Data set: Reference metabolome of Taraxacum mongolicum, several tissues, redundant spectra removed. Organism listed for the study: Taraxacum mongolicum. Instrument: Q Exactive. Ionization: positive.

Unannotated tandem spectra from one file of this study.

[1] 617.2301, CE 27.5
56.966 22
84.960 18
98.976 12
102.971 3
116.986 10
128.986 4
134.997 5
143.002 9
144.981 3
146.997 5
149.012 4
158.997 4
161.012 19
162.991 8
173.012 5
179.023 4
182.996 3
198.958 5
201.007 12
219.018 4
240.969 4
264.969 9
282.979 19
300.990 15
317.179 22
335.189 12
375.028 3
617.230 100

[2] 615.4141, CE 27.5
56.965 7
281.178 2
287.152 2
297.174 4
309.173 10
315.185 2
327.184 33
345.195 100
363.205 13
368.211 12
615.414 30

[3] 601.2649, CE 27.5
67.055 2
81.070 2
95.086 2
115.037 3
131.019 4
133.035 10
145.035 3
151.045 5
157.035 4
161.029 3
171.051 2
175.046 2
185.029 7
187.045 4
201.061 7
239.007 4
248.988 5
267.001 3
281.017 4
301.201 28
305.017 3
319.212 9
337.222 3
341.047 9
359.049 3
375.250 100
541.232 7
583.247 6

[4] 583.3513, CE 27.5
55.055 3
56.966 17
199.064 2
213.080 8
217.075 4
225.080 4
229.075 3
231.090 14
237.080 2
239.095 4
241.111 9
243.090 4
247.086 2
251.095 6
255.090 3
257.106 4
259.122 12
269.106 40
287.116 21
292.122 4
333.173 13
351.184 29
369.195 100
374.199 3
387.205 71
410.221 14

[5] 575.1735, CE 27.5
94.930 3
112.896 4
136.940 2
143.019 3
150.920 8
157.035 5
161.030 4
173.030 1
175.045 4
185.030 3
187.045 2
197.030 1
232.902 37
232.923 7
245.051 8
250.921 10
263.063 2
275.061 11
287.062 1
292.931 29
293.072 3
293.932 2
304.932 10
305.073 2
335.081 3
352.948 3
365.091 2
575.173 100

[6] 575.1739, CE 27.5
56.965 7
98.976 4
107.050 3
115.007 2
116.986 3
133.017 3
183.033 2
185.048 2
201.044 2
207.069 5
223.101 3
225.080 100
243.090 48
257.069 2
266.106 2
267.090 15
285.100 15
303.112 5
309.101 3
327.115 33
345.123 4
369.122 9
531.184 5
575.173 38

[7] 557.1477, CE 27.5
70.778 1
168.136 1
557.148 100

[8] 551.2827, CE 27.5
79.055 1
86.097 1
93.070 1
203.053 1
259.079 1
285.102 1
333.192 1
389.230 1
551.282 100

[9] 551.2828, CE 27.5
85.028 1
106.940 1
149.024 3
193.049 2
203.053 1
259.078 1
263.855 1
333.191 3
351.203 1
389.228 3
551.283 100

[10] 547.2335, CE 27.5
56.966 14
67.055 5
81.071 4
95.086 4
136.931 7
146.997 3
154.942 22
172.952 100
190.963 83
195.968 8
210.975 11
213.979 8
228.978 39
246.989 20
251.995 4
270.005 3
319.194 26
337.205 63
337.273 4
355.215 3
360.220 12
399.161 4
455.186 12
473.198 89
474.202 3
491.208 23
496.214 8
547.235 57

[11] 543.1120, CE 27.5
56.966 22
69.995 15
84.961 8
98.976 25
100.113 5
110.976 6
116.986 32
128.986 18
134.997 27
143.002 6
146.997 26
158.997 4
161.012 17
162.991 4
165.007 5
177.007 12
179.023 9
189.007 9
211.027 5
219.018 29
237.006 6
237.028 62
255.017 11
255.040 7
273.028 25
381.047 27
399.060 100
543.113 57

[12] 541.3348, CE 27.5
57.071 1
67.055 1
70.066 1
81.071 1
88.076 1
93.070 1
97.102 1
203.054 1
256.263 1
264.975 1
311.296 1
312.298 1
341.250 1
541.335 100

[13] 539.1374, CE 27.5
62.003 1
163.887 1
193.818 1
196.965 1
249.028 1
256.973 2
352.738 1
388.103 1
521.125 1
539.137 100

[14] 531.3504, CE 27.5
69.071 1
73.029 1
79.055 1
81.071 1
97.065 2
153.018 7
247.097 2
273.039 7
302.042 3
303.049 2
399.108 47
400.112 6
531.350 100

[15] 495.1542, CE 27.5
56.966 40
84.960 7
98.976 35
115.007 10
116.986 28
131.002 5
133.017 14
134.997 15
145.101 3
149.012 5
151.028 3
158.996 5
173.013 4
177.007 12
191.023 4
205.054 6
231.070 4
247.099 19
249.080 4
265.111 28
289.111 100
303.127 9
307.121 29
331.121 32
349.133 14
361.132 7
409.153 10
451.169 12

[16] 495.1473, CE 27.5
116.986 1
203.023 1
213.001 1
247.816 1
255.744 1
296.132 1
304.062 1
305.054 1
495.149 100

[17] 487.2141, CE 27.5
56.966 15
81.071 3
136.931 6
150.957 8
154.942 22
168.957 18
172.952 35
186.968 100
190.963 22
204.979 80
209.984 8
210.968 4
224.984 7
227.995 6
228.979 14
242.994 19
246.989 3
319.194 24
337.205 56
355.216 4
360.221 8
413.175 5
427.192 8
431.190 5
455.183 11
469.204 11
473.198 59
487.214 41

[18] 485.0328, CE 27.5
116.986 10
134.996 9
252.975 14
258.967 8
258.996 9
274.977 29
275.979 9
276.976 41
277.009 15
279.008 11
282.999 9
284.998 12
292.988 10
294.986 12
298.977 18
299.978 8
300.976 31
301.011 28
302.011 9
303.008 28
316.988 42
317.989 19
318.986 79
403.009 8
418.990 13
442.982 43
445.021 22
460.998 100

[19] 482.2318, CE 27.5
55.935 8
67.055 2
70.959 2
71.930 2
72.938 7
90.948 6
91.055 2
105.071 3
108.959 3
131.987 3
151.020 3
151.977 3
165.036 2
201.036 6
245.047 2
250.075 2
251.073 24
256.075 5
257.083 5
267.067 4
268.087 11
269.083 100
270.090 2
286.098 4
287.094 28
292.100 4
310.109 12
452.221 3

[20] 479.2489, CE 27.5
77.009 5
95.019 6
109.102 4
159.050 4
161.066 4
169.071 4
173.066 8
187.082 11
195.086 4
197.102 7
201.060 4
213.097 14
215.113 11
219.070 5
221.102 4
225.134 8
233.101 5
239.113 16
243.144 17
251.113 55
257.123 8
269.123 96
274.129 6
287.134 59
292.139 7
310.150 5
461.238 18
479.249 100

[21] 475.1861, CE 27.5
56.966 19
81.070 2
95.086 3
98.976 3
151.075 3
223.101 2
235.101 3
241.111 22
253.111 50
257.142 2
259.122 43
271.061 16
271.122 100
272.125 2
289.133 7
294.137 6
415.163 19

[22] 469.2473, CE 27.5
56.966 18
71.952 2
81.070 2
119.086 2
128.986 4
146.996 9
165.007 2
277.111 2
317.178 25
333.174 3
335.189 100
336.192 2
353.200 43
358.205 14
376.215 5
391.215 3
409.226 12

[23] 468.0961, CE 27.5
70.066 2
71.050 76
83.050 2
111.045 2
163.039 3
196.006 13
224.001 24
248.039 2
276.032 2
294.043 51
294.097 2
422.092 14
450.086 2
468.096 100

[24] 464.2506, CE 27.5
136.062 100
464.251 3

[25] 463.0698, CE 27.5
86.097 3
119.019 3
156.975 6
161.029 3
173.030 4
174.985 10
180.974 7
185.030 6
198.985 100
199.986 3
210.985 4
213.001 2
216.996 45
222.001 2
228.996 10
234.985 5
240.996 15
245.051 8
247.007 2
252.997 3
259.006 17
277.017 5
283.006 8
301.017 30
319.027 9
343.029 2
463.068 6

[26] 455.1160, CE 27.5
70.066 1
76.080 1
87.875 1
112.896 15
172.975 1
243.961 1
245.049 1
349.984 1
455.116 100

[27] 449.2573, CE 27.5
56.966 24
71.953 2
223.100 3
235.100 3
241.111 23
253.111 45
259.122 49
264.127 3
271.122 100
276.127 3
282.138 4
289.132 8
294.137 15
449.257 20

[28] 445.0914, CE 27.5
70.066 3
81.070 3
86.097 10
95.086 4
159.080 3
196.996 3
209.066 4
217.071 15
227.127 6
233.065 4
235.081 78
249.097 6
257.102 14
258.073 4
259.082 5
273.098 8
275.113 50
289.092 4
291.106 5
293.123 4
301.092 3
337.059 36
355.070 100
356.071 5
360.075 9
373.080 5
378.087 7
422.075 9

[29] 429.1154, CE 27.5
86.909 5
94.929 4
112.896 4
114.893 8
150.055 10
155.882 4
190.898 3
429.115 100

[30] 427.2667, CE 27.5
69.861 1
147.044 1
427.267 100

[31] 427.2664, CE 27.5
91.055 1
119.049 1
147.044 1
203.128 1
237.077 1
238.079 1
427.267 100

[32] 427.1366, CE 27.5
56.966 32
70.066 4
98.976 24
116.986 18
128.986 7
134.997 10
139.007 6
146.996 7
157.017 10
161.012 5
177.007 4
179.034 12
193.054 13
205.054 11
211.064 34
219.017 8
221.049 11
223.064 90
225.044 9
229.074 4
237.027 22
241.075 39
247.064 17
265.075 32
283.085 41
307.085 6
367.107 100
385.116 5

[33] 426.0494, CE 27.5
70.066 2
210.991 3
325.000 8
343.012 10
361.023 100
379.034 46
384.039 8

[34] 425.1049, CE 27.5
65.976 1
66.955 1
101.009 1
119.019 2
131.019 1
137.030 1
140.136 1
143.019 2
145.035 1
155.019 1
161.030 5
173.030 1
185.030 3
185.909 1
196.133 1
197.029 1
203.040 2
215.041 1
219.093 1
245.051 13
263.062 3
275.061 2
356.098 1
425.106 100

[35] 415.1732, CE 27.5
56.966 23
71.953 2
85.029 2
93.071 2
98.976 2
223.101 3
235.101 3
241.111 25
253.111 49
253.141 5
259.122 39
271.122 100
272.124 3
289.132 7
294.139 4
415.168 41

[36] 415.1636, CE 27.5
56.966 14
71.952 1
98.976 11
116.986 7
128.986 1
134.997 3
158.997 2
177.007 2
235.100 5
241.111 8
253.111 57
254.115 1
259.122 13
271.122 39
276.127 2
294.137 1
295.121 5
313.131 3
415.164 100

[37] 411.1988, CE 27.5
105.070 1
147.117 1
165.193 1
322.138 1
411.199 100

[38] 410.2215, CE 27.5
56.963 2
56.966 10
67.055 4
71.952 3
81.071 2
95.086 4
123.080 2
146.997 4
148.005 2
159.117 3
189.042 3
199.064 5
203.059 3
211.064 4
215.024 3
217.074 11
229.075 44
247.085 45
252.090 4
257.069 5
258.078 8
259.086 4
276.088 5
333.174 7
351.183 12
369.195 59
387.205 100
410.218 12

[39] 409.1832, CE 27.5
55.018 1
55.055 1
69.034 1
79.055 1
83.086 1
84.045 1
85.029 1
97.029 1
97.066 1
98.976 1
105.070 1
116.017 1
116.985 1
117.020 1
120.081 1
149.095 1
162.022 1
163.025 1
163.039 1
215.072 1
223.215 1
223.935 1
259.096 1
263.115 1
409.183 100

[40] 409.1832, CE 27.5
70.914 1
79.055 1
81.070 1
86.097 1
91.055 1
97.065 1
105.070 1
120.081 1
163.039 1
203.053 1
247.130 1
409.183 100

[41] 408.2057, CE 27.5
56.966 12
86.097 9
132.102 2
171.033 2
185.049 4
189.043 2
203.059 7
249.080 4
255.090 3
267.090 45
285.101 100
286.103 2
290.105 2
303.112 5
308.117 10
367.181 3
385.190 7

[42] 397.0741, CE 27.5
65.022 4
69.626 4
71.585 4
104.367 4
113.464 4
135.761 5
397.074 100

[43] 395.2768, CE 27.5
81.070 1
93.070 1
95.050 1
95.086 1
321.228 1
339.237 1
395.277 100

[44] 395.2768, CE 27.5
81.070 1
321.228 1
395.277 100

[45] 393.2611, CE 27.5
81.070 1
95.086 1
393.261 100

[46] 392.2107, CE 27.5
56.966 55
71.953 4
146.996 5
155.038 4
199.064 13
201.081 7
203.059 7
211.064 10
213.080 24
217.075 27
229.075 81
231.090 43
243.090 12
247.085 86
252.091 13
254.106 4
255.091 5
261.101 11
267.091 5
269.106 14
270.102 7
285.101 10
287.117 5
333.174 10
351.184 43
369.195 100
387.204 11
392.208 19

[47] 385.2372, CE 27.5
67.055 16
79.055 16
81.071 27
91.055 31
93.070 26
95.086 34
105.070 44
107.086 41
109.065 18
117.070 22
119.086 46
121.102 17
123.081 42
131.086 28
133.101 19
135.081 18
135.117 33
137.060 31
145.101 58
151.075 97
159.081 19
159.117 53
163.113 37
177.091 25
177.127 30
187.112 36
205.123 60
385.236 100

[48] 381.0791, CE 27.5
67.633 3
69.545 24
69.549 6
98.215 4
118.168 3
183.604 3
193.688 3
263.968 3
289.125 4
381.080 100

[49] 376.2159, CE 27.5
56.966 21
71.953 3
110.976 2
128.986 6
146.996 11
165.007 3
317.178 24
333.173 3
335.189 100
353.200 36
358.205 16
376.216 4

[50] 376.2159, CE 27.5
56.966 21
71.953 3
110.976 2
128.986 6
146.996 11
165.007 3
317.178 24
333.173 3
335.189 100
353.200 36
358.205 16
376.216 4

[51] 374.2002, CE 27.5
56.966 27
67.055 3
71.952 4
79.055 3
81.034 2
81.071 4
91.055 3
93.070 4
105.070 2
128.986 10
146.997 17
161.013 4
165.007 5
172.953 3
189.043 3
190.963 5
219.041 2
263.096 6
264.184 3
265.111 3
315.163 32
329.151 2
333.173 100
334.176 3
351.184 42
352.186 3
356.189 16
374.200 7
